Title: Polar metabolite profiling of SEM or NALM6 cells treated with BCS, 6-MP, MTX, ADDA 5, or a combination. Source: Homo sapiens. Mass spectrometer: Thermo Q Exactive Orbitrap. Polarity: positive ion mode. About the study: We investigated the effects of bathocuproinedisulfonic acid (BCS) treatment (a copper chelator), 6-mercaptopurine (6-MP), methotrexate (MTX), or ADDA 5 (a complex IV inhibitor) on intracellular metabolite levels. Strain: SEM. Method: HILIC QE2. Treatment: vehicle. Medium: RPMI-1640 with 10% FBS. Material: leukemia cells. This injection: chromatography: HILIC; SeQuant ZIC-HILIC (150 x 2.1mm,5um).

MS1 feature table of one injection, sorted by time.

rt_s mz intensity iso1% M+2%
1126 488.841 9.3e5 - -
1126 769.810 8.7e5 24 -
1126 948.765 8.3e5 - -
1126 332.868 7.7e5 - -
1126 910.723 7.7e5 - -
1126 158.165 6.7e5 - -
1126 946.792 5.1e5 - -
1126 758.818 5.0e5 - -
1126 398.884 5.0e5 - -
1126 784.734 4.7e5 - -
1126 528.854 4.6e5 - -
1126 666.321 4.5e5 49 -
1126 393.864 4.4e5 - -
1126 73.196 4.0e5 - -
1126 961.728 3.8e5 - -
1126 504.805 3.8e5 - -
1126 520.339 3.7e5 - -
1126 356.913 3.6e5 - -
1126 113.107 3.5e5 - -
1126 972.720 3.5e5 - -
1126 918.267 3.3e5 - -
1126 862.809 3.1e5 - -
1126 845.275 3.1e5 - -
1126 719.302 3.1e5 - -
1126 542.321 2.8e5 - -
1126 250.949 2.8e5 - -
1126 77.643 2.4e5 - -
1126 712.257 2.4e5 - -
1126 425.287 2.2e5 - -
1126 203.223 2.2e5 - -
1126 741.285 2.0e5 - -
1126 112.112 1.9e5 - -
1126 100.752 1.7e5 - -
1126 79.647 1.6e5 - -
1127 625.787 1.2e6 - -
1127 833.784 1.2e6 - -
1127 749.801 1.1e6 - -
1127 685.828 1.0e6 - -
1127 864.783 1.0e6 - -
1127 886.764 9.2e5 21 -
